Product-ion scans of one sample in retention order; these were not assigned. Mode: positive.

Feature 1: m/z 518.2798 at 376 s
strong (>30%): 413.2376 431.2475 495.2642
medium (5-30%): 395.2277 396.2327 414.2423 432.2554 449.2547 450.2624 467.2677 468.2746 477.2549 496.2699
weak (<5%): 359.2053 377.1823 433.2419 447.2431 467.2238 495.2093 497.2773 513.3003 515.3047

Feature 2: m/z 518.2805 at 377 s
strong (>30%): 395.2262 413.2378 431.2484 449.2591 467.2723 495.2633
medium (5-30%): 355.2617 373.2695 396.2321 414.2433 429.2385 432.2535 450.2632 465.2458 468.2708 477.2566 483.3435 496.2633 497.2802 515.2619 515.2921 516.2612

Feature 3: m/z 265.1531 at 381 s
strong (>30%): 131.0844 131.9754 146.9967 165.0813 166.0357 166.8876 173.1344 188.0527 188.1196 188.1498 192.0612 194.1294 201.0909 205.1007 214.0982 222.1075 224.0817 224.1260 235.1180 238.9803 239.0517 245.1385

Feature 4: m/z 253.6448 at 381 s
strong (>30%): 84.0773 140.9966 162.0589 188.0918 194.0262 197.0879 207.0628 215.0623 215.1198 219.0318 223.0727 224.1270 226.2548 233.1286 235.2530 245.1380
medium (5-30%): 214.1728 227.0626 229.9828 235.1698 244.9890 251.0654

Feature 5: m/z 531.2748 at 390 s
strong (>30%): 119.0852
medium (5-30%): 120.0885 133.0649 263.1281 397.2022 531.2742
weak (<5%): 118.0856 129.0543 135.0790 307.1186 411.1786 415.2106

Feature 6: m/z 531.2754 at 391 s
strong (>30%): 119.0850
medium (5-30%): 120.0885 133.0654 135.0795 263.1292 531.2749
weak (<5%): 118.0854 129.0554 243.1042 264.1360 307.1208 397.2036 411.1819 415.2161

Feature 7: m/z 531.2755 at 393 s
strong (>30%): 119.0855
medium (5-30%): 120.0879 133.0644 135.0823 263.1252 397.2008 411.1819 531.2752
weak (<5%): 111.0427 114.0642 117.0731 118.0856 142.0277 157.0993 217.1253 261.1134 307.1208 371.2588 415.2094 437.1963 529.3575

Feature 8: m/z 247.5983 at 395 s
strong (>30%): 227.0829 236.0892 245.0953
medium (5-30%): 119.0889 133.0387 133.1034 134.0638 135.0842 140.9835 163.0571 169.0519 170.0565 173.0142 178.0586 201.0962 214.0817 218.1723 236.2527 236.2881 237.0685 237.1423 245.0532

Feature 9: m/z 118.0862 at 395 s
strong (>30%): 118.0860
medium (5-30%): 98.0166

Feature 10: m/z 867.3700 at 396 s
strong (>30%): 453.1689
medium (5-30%): 437.1960 450.3390 454.1690 455.1699
weak (<5%): 135.0854 149.1326 209.1361 282.2766 438.1969 443.3852 449.2542 451.3182 454.1266 814.4374

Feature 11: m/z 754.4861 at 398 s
strong (>30%): 437.1946
medium (5-30%): 318.3024 438.1989
weak (<5%): 319.3073 439.2032

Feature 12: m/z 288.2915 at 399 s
strong (>30%): 270.2815 288.2940
medium (5-30%): 80.0626 97.0975 145.0984 156.0484 173.1232 175.1190 182.0165 205.1167 206.9970 231.0583 235.2128 236.0898 240.2742 252.2748 254.1463 268.2686 271.2805 271.3081 277.1953 282.1741

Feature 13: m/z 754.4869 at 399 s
strong (>30%): 437.1961
medium (5-30%): 318.3010 438.1981 439.1987
weak (<5%): 319.3072

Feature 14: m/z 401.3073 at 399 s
strong (>30%): 175.1153 383.2991 401.3015
medium (5-30%): 161.1319 183.1372 187.1487 200.1561 213.1565 239.2396 241.1666 313.2066 318.7043 319.2400 337.2539 342.1336 356.2563 378.2608 381.2860 384.2950 384.3282 385.3069 392.7563

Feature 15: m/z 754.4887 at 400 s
strong (>30%): 437.1952
medium (5-30%): 318.3024 438.1985
weak (<5%): 319.3035 439.2006

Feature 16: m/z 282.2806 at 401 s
strong (>30%): 282.2831
medium (5-30%): 82.9441 83.0828 132.0879 132.1045 135.0820 157.1005 157.1347 189.1624 205.0904 220.9451 221.1669 224.9487 226.9386 242.9962 249.1785 265.2579 269.1404 269.9840 270.1386 271.1562 274.0819

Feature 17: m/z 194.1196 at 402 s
strong (>30%): 135.0435 194.1163
medium (5-30%): 80.0570 112.0748 121.0827 131.0060 136.0176 149.9933 161.9574 170.9606 185.0245
weak (<5%): 133.0866

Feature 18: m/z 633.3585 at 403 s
strong (>30%): 633.3608
medium (5-30%): 79.0546 85.0269 119.0837 181.1182 189.0897 207.0056 207.1205 242.1436 243.1512 274.1093 275.2177 283.2881 318.2998 319.3122 411.2615 434.1595 615.3420 630.4214 630.8145 631.3209 631.3781

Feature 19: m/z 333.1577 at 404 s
strong (>30%): 333.1597
medium (5-30%): 85.0276 109.0622 109.0967 131.0009 147.0329 154.0181 156.0372 168.0397 188.0032 189.0108 190.0754 191.0334 195.0770 211.1237 228.0662 261.1310 280.1560 293.0547 300.0982 304.1103 331.2075

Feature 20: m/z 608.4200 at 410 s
strong (>30%): 357.2802 431.2489 449.2573 608.4212
medium (5-30%): 339.2653 358.2860 395.2275 413.2363 414.2435 429.2336 432.2513 447.2444 450.2610 467.2681 599.4131 599.9167
weak (<5%): 161.1301 243.2136 403.2738 411.2270 412.2799 468.2728

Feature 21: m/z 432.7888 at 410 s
strong (>30%): 357.2790 403.2704 412.2765 412.7773 413.2386 421.2790 431.2498
medium (5-30%): 119.0837 358.2841 394.2682 395.2272 396.2312 403.7719 411.2663 413.2755 413.7794 414.2427 421.7855 422.2885
weak (<5%): 135.1181 229.1954 339.2653

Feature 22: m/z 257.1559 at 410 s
strong (>30%): 225.1337 234.1404 237.1444 246.1489
medium (5-30%): 93.0693 95.0837 135.1206 184.0924 207.1219 216.1303 233.1340 243.1458 257.1574
weak (<5%): 83.0840 109.1019 144.0627 159.0756 167.0416 170.0854 178.0940 180.0932 237.0813

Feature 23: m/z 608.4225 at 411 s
strong (>30%): 357.2797 413.2374 431.2491 449.2579 608.4213
medium (5-30%): 247.1725 339.2712 358.2815 395.2260 412.2747 414.2460 432.2509 447.2413 448.2491 450.2634 467.2683 599.4187 599.9200
weak (<5%): 215.1834 275.2043 396.2331 429.2355

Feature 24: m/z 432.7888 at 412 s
strong (>30%): 357.2802 403.2684 412.2737 412.7771 413.2383 421.2787 431.2494
medium (5-30%): 119.0854 161.1319 247.1698 358.2842 394.2674 395.2279 396.2356 403.7724 411.7763 413.2786 414.2368 421.7874 422.2840
weak (<5%): 175.1491 412.2119

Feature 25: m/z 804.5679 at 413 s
strong (>30%): 357.2782 413.2672 415.2827
medium (5-30%): 329.2451 347.2582 358.2812 411.2187 414.2701 416.2851 431.2469 433.2943 449.2599 607.4146 608.4228 608.9243 609.4230
weak (<5%): 330.2496 373.2762 408.3142 410.3300 417.2895 607.9163

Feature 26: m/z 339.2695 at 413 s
strong (>30%): 321.2574 322.2658 339.2720
medium (5-30%): 99.0719 119.0879 123.0786 127.0487 133.1002 147.1315 159.1216 183.1884 187.1352 194.0946 221.1506 229.1986 251.1796 256.2216 273.7054 280.2495 282.2799 312.2681 321.2328

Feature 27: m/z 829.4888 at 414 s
strong (>30%): 437.1945
medium (5-30%): 299.2585 433.1971 438.1976 439.2034 440.2786
weak (<5%): 119.0879 300.2653 357.2833 369.2488 397.3138 433.2477 434.2112 435.2165 437.1207 438.1096 441.2806 631.9085 829.4792

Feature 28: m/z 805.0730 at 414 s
strong (>30%): 329.2469 413.2684 415.2837
medium (5-30%): 330.2472 347.2595 357.2822 410.2728 410.3239 411.2180 414.2709 416.2857 433.2930 608.4189
weak (<5%): 348.2625 358.2793 409.3218 411.3373 412.2228 417.2956 431.2458 449.2616 608.9216

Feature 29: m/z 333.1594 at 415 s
strong (>30%): 333.1577
medium (5-30%): 131.0022 183.1211 214.1259 269.2728 273.1263 288.1541 289.1612 314.3047 331.1636
weak (<5%): 83.0488 149.0599 152.9902 167.0216 169.0662 173.0549 189.0012 195.0936 211.2128 231.0285 315.3085 315.6940

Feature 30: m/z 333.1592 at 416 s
strong (>30%): 333.1595
medium (5-30%): 97.0259 107.0852 127.0086 127.0368 134.1029 178.1014 187.1490 226.0635 234.0442 240.2807 270.2737 280.2558 296.2880 304.1470 313.2551 331.2614 331.3084
weak (<5%): 285.1801 303.1952 314.3068 331.1859

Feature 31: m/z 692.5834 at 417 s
strong (>30%): 282.2813 300.2906
medium (5-30%): 283.2830 301.2928
weak (<5%): 252.2674 264.2742 265.2551 284.2908 302.3015 677.3248 689.4459

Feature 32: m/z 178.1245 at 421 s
strong (>30%): 178.1241
medium (5-30%): 90.0433 116.9804 118.9412 119.0480 120.0424 134.0096

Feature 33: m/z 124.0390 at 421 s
strong (>30%): 124.0387
weak (<5%): 100.0242

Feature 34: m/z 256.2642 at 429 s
strong (>30%): 256.2672
medium (5-30%): 83.0849 95.0861 170.1118 173.0753 176.9838 177.0218 177.1636 184.9916 193.0504 195.1307 197.0804 199.0676 229.1480 234.1514 238.2521 246.1446
weak (<5%): 216.0466

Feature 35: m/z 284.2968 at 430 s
strong (>30%): 284.2977
medium (5-30%): 93.0727 113.1227 133.0779 133.1033 176.0857 199.0585 201.1745 203.1041 238.1127 247.2471 248.1544 251.0804 255.2859 266.2854 275.3408 277.1820
weak (<5%): 139.1091 240.2708 282.0948

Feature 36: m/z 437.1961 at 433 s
strong (>30%): 437.1963
medium (5-30%): 199.1436 231.2052 264.2708 284.1547 337.2218 399.2826 401.3345 435.3556
weak (<5%): 142.0746 149.0180 185.0725 215.1746 219.1114 257.1922 327.1926 335.3003 353.1638 369.1951 383.3428 401.3115 415.2389

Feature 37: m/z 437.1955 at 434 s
strong (>30%): 437.1925
medium (5-30%): 81.0671 101.0656 129.0676 131.0869 184.0396 185.1324 191.1060 196.0992 198.0843 245.1084 290.1046 299.2524 303.1292 303.2042 310.9165 360.6817 363.6569 413.2223 420.2563 434.3004 435.2333

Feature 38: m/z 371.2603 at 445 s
strong (>30%): 371.2647
medium (5-30%): 86.0559 93.0679 133.0626 133.0984 147.1155 176.1126 185.1366 191.0222 201.1661 215.1476 215.1774 229.0799 235.1680 260.0195 280.1162 295.2500 308.1945 327.6557 336.2379 353.2525 369.3000

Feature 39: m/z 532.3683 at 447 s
strong (>30%): 532.3691
medium (5-30%): 95.0851 147.1118 195.0003 201.0696 202.0742 213.1212 249.1886
weak (<5%): 158.1142 231.1274 260.1243 269.1659 273.1320 381.2325 393.1595 414.6719 426.3296 461.1888 488.7117 511.3486 529.3491 530.4210

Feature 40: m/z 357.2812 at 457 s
strong (>30%): 161.1354 357.2763
medium (5-30%): 121.1007 133.0995 134.0956 135.1133 156.9635 160.0824 163.1464 173.0755 179.1472 200.1487 229.1698 243.2030 261.1854 269.1345 312.1976 315.2047 322.2805 355.2216 355.2513 355.2810

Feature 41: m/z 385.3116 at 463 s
strong (>30%): 383.3025 385.3156
medium (5-30%): 106.0721 121.1029 135.1182 143.9927 147.1179 153.1305 175.1544 203.1813 239.9190 314.2280 321.2633 324.2182 340.1996 345.9925 360.2020 361.1622 365.2563 382.2745 383.1774 383.2305

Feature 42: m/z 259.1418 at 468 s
strong (>30%): 131.0035 136.9336 154.9409 172.9547 217.8616 224.1261 228.9769 235.0974 248.1348
medium (5-30%): 83.0880 85.1003 86.0943 126.0315 143.0424 185.0002 205.0105 205.1298 215.1737 223.0174 249.1397 254.1111 257.2489

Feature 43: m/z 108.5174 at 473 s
strong (>30%): 87.0026 98.0163
medium (5-30%): 97.9506

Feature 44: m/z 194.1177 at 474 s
strong (>30%): 194.1160
medium (5-30%): 108.0525 117.0376 135.0452 136.9322 149.1303 169.0111 171.9705 176.0375 176.0898 177.9705

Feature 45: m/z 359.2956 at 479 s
strong (>30%): 95.0850 107.0862 109.1008 119.0839 135.1148 136.1225 149.1338 163.1495 177.1600 187.1502 189.1671 191.1762 245.2277 258.1451 314.3070 324.2714 324.3311 335.1925 337.1782 339.2929 342.3387 359.2919

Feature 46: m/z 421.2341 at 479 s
strong (>30%): 421.2373
medium (5-30%): 85.0664 139.1234 146.9826 193.1617 208.1710 223.1032 225.1851 245.1330 291.1400 293.2000 311.1926 319.1910 321.1418 351.2081 355.2179 359.1704 372.1000 381.6606 401.3043 419.1826 419.3119

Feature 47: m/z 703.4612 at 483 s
strong (>30%): 703.4609
medium (5-30%): 199.1190 233.0945
weak (<5%): 111.1189 115.0854 139.0857 147.0429 151.0130 270.0848 277.2136 296.1731 308.9498 364.9847 403.3174 458.1273 488.2248 520.2617 546.3329 565.3242 611.2123 647.3163 701.4293

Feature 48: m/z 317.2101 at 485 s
strong (>30%): 317.2071
medium (5-30%): 83.0823 107.0836 129.1085 133.1000 140.0901 155.1140 178.0912 193.1181 202.0047 204.1476 207.0663 255.2499 275.1284 276.2708 283.2787 285.1640 295.1530 296.1867 298.1742 303.0883 315.1826

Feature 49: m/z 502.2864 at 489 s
strong (>30%): 397.2397 415.2546 433.2649 451.2752 479.2689
medium (5-30%): 124.0422 125.0305 398.2486 416.2518 434.2710 452.2726 453.2765 461.2611 480.2740
weak (<5%): 99.0813 121.0998 125.0116 247.2081 293.1461 419.2411 435.2557 500.3550

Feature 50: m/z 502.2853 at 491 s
strong (>30%): 415.2523 433.2636 451.2744 479.2701
medium (5-30%): 124.0400 397.2439 416.2569 433.2187 434.2716 452.2741 480.2828 499.3835
weak (<5%): 143.0903 164.1487 165.0701 277.1426 321.1476 398.2422 435.2755 453.2812 482.3463 502.2909

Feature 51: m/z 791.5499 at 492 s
strong (>30%): 415.2550 433.2642 451.2759 791.5551
medium (5-30%): 183.1251 204.1870 222.2385 245.9882 273.1959 313.1772 325.2889 339.2872 341.7457 397.2444 398.2477 416.2595 417.2662 419.3246 434.2689 441.3001 452.2805 682.4042

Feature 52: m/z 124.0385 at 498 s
strong (>30%): 124.0389
weak (<5%): 78.0345

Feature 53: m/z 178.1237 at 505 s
strong (>30%): 178.1252
medium (5-30%): 98.9724 119.0489 140.9966 151.9458 155.9727 159.9651

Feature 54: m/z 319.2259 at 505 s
strong (>30%): 319.2268
medium (5-30%): 139.0771 140.9893 149.0036 154.9295 218.1611 231.1779 236.1454 250.9533 253.9844 265.2613 275.1296 277.0390 279.1574 295.7050 300.2982 301.2720 301.2971 303.2335 308.7929 317.1632 317.2349

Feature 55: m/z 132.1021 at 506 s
strong (>30%): 86.0952 132.0997
medium (5-30%): 112.0262 113.9498
weak (<5%): 113.9608

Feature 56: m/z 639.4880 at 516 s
strong (>30%): 321.2114 339.2214 357.2330 639.4878
medium (5-30%): 322.2192 340.2265 358.2369 375.2436 376.2423 637.4613
weak (<5%): 81.0666 190.1096 195.1468 224.1403 307.2702 325.2451 337.2121 340.2777 357.1558 375.2078 489.3114 636.3891

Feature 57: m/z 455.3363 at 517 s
strong (>30%): 455.3355
medium (5-30%): 115.0350
weak (<5%): 95.0837 123.0240 127.0383 139.0231 184.1337 190.1666 302.2764 317.1501 321.2201 335.1705 339.1693 363.2844 363.3209 371.2896 411.2592 435.2387 437.2010 452.4590 453.2916 453.3305

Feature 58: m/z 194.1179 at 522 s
strong (>30%): 135.0434 194.1203
medium (5-30%): 120.0798 154.9721 165.0014 178.1355 188.9590

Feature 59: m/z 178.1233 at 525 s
strong (>30%): 178.1247
medium (5-30%): 83.0856 91.0529 119.0506 176.0672
weak (<5%): 114.9687 131.0005 135.9238 167.0197

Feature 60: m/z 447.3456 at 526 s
strong (>30%): 120.0791 182.0787 447.3485
medium (5-30%): 91.0492 95.0875 107.0915 145.1040 149.0928 166.0887 193.1872 199.1133 221.1653 222.9492 223.1801 250.1808 271.2051 305.2547 405.3855 429.3360 430.3321 431.3394 445.3381

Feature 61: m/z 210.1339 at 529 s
strong (>30%): 178.1112 187.1177 196.1241 205.1290
medium (5-30%): 97.1025 121.1015 123.1136 141.0266 160.1035 162.0984 167.0341 168.9689 169.1090 185.1034 188.1189 189.1311 196.2394 208.1328
weak (<5%): 150.0700 153.0232 159.1072 183.8963

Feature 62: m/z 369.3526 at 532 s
strong (>30%): 369.3560
medium (5-30%): 81.0699 83.0840 93.0695 97.1011 111.1180 123.1137 125.1347 133.1028 149.1345 164.1500 189.1659 193.1962 201.1643 203.1794 313.2529 316.1902 339.2211 347.7604 349.2555 350.2757 367.2422

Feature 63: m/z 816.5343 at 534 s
strong (>30%): 215.1405 816.5353
medium (5-30%): 120.0770 156.0516 184.0753 201.0755 233.1606 261.1616 265.2723 307.2650 318.1521 348.1304 515.3328 538.3699 540.3569 556.3719 557.3874 588.1337 592.9235 777.4911 813.4829 814.5008

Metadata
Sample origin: Mus musculus
Instrument: maXis
Preparation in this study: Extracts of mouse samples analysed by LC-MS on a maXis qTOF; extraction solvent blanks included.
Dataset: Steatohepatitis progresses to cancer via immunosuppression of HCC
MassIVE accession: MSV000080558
